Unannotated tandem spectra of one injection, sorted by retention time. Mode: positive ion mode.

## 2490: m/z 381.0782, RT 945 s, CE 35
(363.3460 91)|(352.8568 28)|(339.3564 11)|(335.1654 32)|(332.9063 12)|(327.7760 17)|(320.9252 19)|(320.0903 23)|(307.0247 31)|(290.9168 89)|(289.9861 48)|(281.1691 14)|(277.0520 12)|(267.1192 9)|(259.2027 10)|(255.1662 17)|(219.0546 100)|(201.0617 32)

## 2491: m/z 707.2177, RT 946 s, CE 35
(646.6865 2)|(535.4702 8)|(365.2263 100)

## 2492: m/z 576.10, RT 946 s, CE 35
(558.2197 34)|(557.4716 33)|(544.8976 5)|(543.6600 11)|(539.7474 4)|(526.2661 7)|(516.0933 6)|(486.2037 100)|(461.4784 5)|(456.1396 54)|(429.1721 12)|(413.7766 32)|(412.9738 6)|(412.0387 5)|(411.4096 4)|(396.0623 77)|(336.9783 5)|(294.0851 16)

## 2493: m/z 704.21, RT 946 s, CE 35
(533.1451 100)|(362.1861 19)

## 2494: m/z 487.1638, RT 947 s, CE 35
(469.0990 12)|(456.7562 4)|(451.0136 24)|(440.9492 5)|(433.0357 5)|(429.9551 3)|(427.3347 5)|(416.3887 4)|(397.1174 10)|(376.3175 3)|(371.1125 8)|(370.2559 4)|(324.9897 100)|(306.9124 5)|(288.8805 17)|(270.9989 3)|(229.0824 3)|(162.9419 3)

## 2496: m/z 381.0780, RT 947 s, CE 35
(365.3016 10)|(363.2584 96)|(345.4119 18)|(344.4012 13)|(337.2198 7)|(336.0811 15)|(321.3609 16)|(292.1650 6)|(291.1894 83)|(290.3124 100)|(285.1851 7)|(281.1862 21)|(273.1323 41)|(266.1625 7)|(253.2573 9)|(245.0622 11)|(218.9618 52)|(200.9945 51)

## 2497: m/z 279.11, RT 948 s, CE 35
(261.7508 5)|(261.0422 100)|(251.2216 17)|(249.2467 6)|(243.0135 20)|(237.1151 5)|(235.1486 5)|(233.0752 21)|(231.2304 4)|(224.8338 5)|(219.0508 16)|(215.1279 8)|(205.1046 5)|(200.9088 4)|(200.0818 4)|(191.0019 5)|(164.9397 7)|(153.1129 3)

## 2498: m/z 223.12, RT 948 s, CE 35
(204.9918 100)|(195.0750 12)|(192.9406 8)|(187.0255 22)|(181.0553 9)|(179.1904 5)|(177.0276 36)|(175.1052 3)|(169.0649 4)|(167.0854 4)|(165.0429 3)|(163.0764 10)|(159.0982 6)|(154.8673 2)|(149.0092 4)|(138.9892 3)|(137.0032 3)|(132.9438 3)

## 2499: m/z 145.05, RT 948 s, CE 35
(126.9117 100)|(99.0150 16)|(84.9930 3)

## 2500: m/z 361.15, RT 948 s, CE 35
(343.8479 56)|(343.0011 95)|(326.0261 100)|(324.7657 14)|(315.3661 4)|(313.0065 6)|(308.0773 6)|(305.1990 4)|(301.1852 6)|(289.8761 11)|(283.0918 5)|(280.0010 8)|(277.0831 8)|(274.1929 3)|(270.9880 11)|(247.1902 4)|(198.9842 6)|(181.0057 4)

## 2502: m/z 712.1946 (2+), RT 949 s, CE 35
(738.9251 21)|(737.0538 3)|(604.2990 3)|(541.0115 100)|(532.1618 4)|(456.5257 2)|(397.1053 3)|(370.1134 16)|(369.4832 2)|(325.0451 4)

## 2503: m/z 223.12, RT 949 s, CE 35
(204.9310 100)|(195.1245 12)|(192.8941 8)|(186.9153 31)|(181.1187 8)|(178.8689 5)|(176.9761 38)|(168.8816 7)|(167.1337 3)|(162.9818 7)|(159.0579 6)|(154.9650 2)|(96.8956 5)

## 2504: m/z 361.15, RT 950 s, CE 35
(343.7448 26)|(343.0887 100)|(342.3666 27)|(333.2451 22)|(332.1223 16)|(326.0300 62)|(324.8952 59)|(319.2045 20)|(315.2187 14)|(301.0380 31)|(296.7125 8)|(290.3191 7)|(288.1418 6)|(287.1578 10)|(281.0837 6)|(277.0875 6)|(271.0514 13)|(199.1857 10)

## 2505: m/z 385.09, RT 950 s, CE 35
(367.0112 100)|(349.0793 24)|(339.1102 4)|(336.9561 3)|(330.8904 3)|(325.0136 43)|(306.9562 8)|(301.0286 3)|(295.0171 62)|(288.9179 4)|(276.9451 27)|(264.9781 4)|(258.8640 4)|(223.1310 3)

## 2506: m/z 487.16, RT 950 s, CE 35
(478.1102 5)|(469.2307 33)|(468.4391 8)|(460.1198 4)|(450.9972 22)|(414.2928 4)|(397.3209 12)|(396.6517 18)|(370.0559 10)|(363.6832 6)|(362.1237 7)|(336.7168 4)|(325.0216 100)|(306.9441 13)|(288.9140 18)|(271.0548 7)|(217.0987 5)|(144.8341 5)

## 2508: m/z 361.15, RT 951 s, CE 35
(352.0845 4)|(344.0748 44)|(343.2685 73)|(333.2542 6)|(326.0186 100)|(325.0355 39)|(315.1918 4)|(305.1672 3)|(301.1727 4)|(289.9214 10)|(287.1727 4)|(282.8695 6)|(271.0609 7)|(269.2449 4)|(259.7763 4)|(257.0677 4)|(246.2291 4)|(181.0668 5)

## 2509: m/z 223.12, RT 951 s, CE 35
(205.0086 100)|(195.0961 11)|(193.0829 8)|(186.9635 22)|(181.0437 6)|(178.8600 3)|(176.9733 36)|(169.0233 5)|(167.1568 4)|(164.9659 2)|(163.0766 9)|(161.1181 3)|(158.9771 6)|(152.9389 2)|(151.1660 3)|(148.9906 2)|(139.0783 2)|(96.9173 5)

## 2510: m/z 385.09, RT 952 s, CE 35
(367.0961 100)|(354.9733 3)|(349.0229 52)|(337.0574 7)|(331.1469 4)|(325.8011 2)|(324.9598 56)|(306.9502 9)|(300.9647 2)|(294.9653 77)|(288.9160 5)|(281.1650 3)|(276.9005 28)|(265.1096 6)|(259.0124 14)|(222.9889 3)

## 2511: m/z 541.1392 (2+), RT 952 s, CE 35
(739.0989 100)|(738.4670 10)|(737.1156 5)|(648.8066 3)|(618.9875 2)|(577.1166 14)|(523.2361 3)|(516.9708 5)|(504.6496 4)|(451.1339 8)|(396.9856 7)|(370.0460 98)|(361.1461 4)|(342.7701 5)|(324.5926 6)|(307.0312 2)|(289.0005 17)|(280.2118 4)

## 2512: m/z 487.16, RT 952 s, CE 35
(469.1303 16)|(459.2513 8)|(451.2183 48)|(441.1494 16)|(433.0285 7)|(396.7569 26)|(370.1140 13)|(366.7591 25)|(360.3741 9)|(324.9445 100)|(316.2159 19)|(307.2607 8)|(289.0608 24)|(271.1885 15)|(258.7628 7)|(177.0061 8)|(162.9691 7)|(144.9173 7)

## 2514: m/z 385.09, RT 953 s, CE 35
(366.9820 100)|(349.0248 28)|(337.0634 5)|(330.9064 4)|(324.9940 51)|(319.0468 4)|(307.0707 11)|(301.0248 3)|(295.0958 47)|(277.0891 29)|(264.9679 3)|(258.9909 7)|(223.0256 2)

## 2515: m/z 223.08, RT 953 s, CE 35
(205.0239 100)|(195.0591 7)|(193.0998 7)|(186.9908 39)|(180.9641 6)|(179.1742 3)|(176.9177 46)|(169.0278 10)|(165.0666 3)|(162.9669 7)|(158.9629 5)|(156.8400 8)|(156.1745 5)|(148.9649 4)|(138.9647 3)|(136.8439 3)|(126.8383 3)|(96.9765 5)

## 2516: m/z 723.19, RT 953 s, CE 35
(705.5121 38)|(704.5303 6)|(547.3433 4)|(543.1946 11)|(442.0890 7)|(394.1420 16)|(381.0462 100)

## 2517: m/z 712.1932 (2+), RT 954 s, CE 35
(739.1255 20)|(738.1893 4)|(541.0738 100)|(370.2575 9)|(324.7901 3)

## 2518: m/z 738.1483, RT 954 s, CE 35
(721.2717 65)|(720.2579 100)|(700.8965 16)|(679.1083 13)|(670.6562 21)|(650.5604 14)|(581.9543 9)|(576.1718 64)|(558.0822 31)|(553.7672 10)|(507.7913 25)|(499.3688 17)|(495.0810 13)|(456.1418 94)|(438.1537 43)|(395.9774 54)|(391.3958 21)|(227.2399 7)

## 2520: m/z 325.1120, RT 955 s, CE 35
(311.0633 3)|(308.2192 29)|(290.0894 12)|(280.1464 5)|(271.9215 11)|(270.1398 23)|(269.1641 100)|(268.1778 27)|(262.1728 3)|(259.8408 3)|(254.1394 3)|(241.0133 3)|(236.2465 3)|(190.2372 3)|(180.0395 4)

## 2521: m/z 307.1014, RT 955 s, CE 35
(289.0930 100)|(279.0422 8)|(277.1587 3)|(271.1228 25)|(261.0985 12)|(259.0198 5)|(253.0515 6)|(247.0703 5)|(243.1736 5)|(241.0090 7)|(229.0852 7)|(225.0412 5)|(217.0369 4)|(207.0957 3)|(199.0417 7)|(162.9608 10)|(145.0228 4)|(126.9980 4)

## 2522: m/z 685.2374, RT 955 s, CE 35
(667.5905 29)|(666.9789 100)|(666.1756 78)|(648.6897 16)|(647.7415 30)|(604.5283 19)|(594.7665 27)|(587.6910 34)|(521.9639 7)|(514.2270 19)|(505.0975 10)|(504.4346 18)|(487.2069 22)|(467.6880 14)|(342.9430 56)|(326.3529 9)|(324.9431 27)|(301.1202 14)

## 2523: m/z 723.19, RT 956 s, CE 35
(710.2277 21)|(663.8018 11)|(633.1933 29)|(611.9567 9)|(604.5479 35)|(560.7775 26)|(546.7806 40)|(543.0877 100)|(463.3005 33)|(431.1913 15)|(380.8663 24)|(231.2338 17)

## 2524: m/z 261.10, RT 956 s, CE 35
(243.1129 100)|(233.1473 16)|(230.9333 4)|(225.0728 25)|(219.1976 9)|(216.9945 4)|(215.1496 11)|(207.0662 6)|(205.1791 2)|(203.1770 4)|(201.0409 10)|(193.1319 4)|(187.2312 2)|(183.0133 10)|(179.1580 4)|(171.0659 3)|(162.9992 2)|(149.0137 4)

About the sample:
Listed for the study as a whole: food metagenome, blank sample
MS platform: LTQ-FT (Thermo Fisher Scientific)
Sample: organism: food metagenome; food: Lactic acid bacteria beverages
Data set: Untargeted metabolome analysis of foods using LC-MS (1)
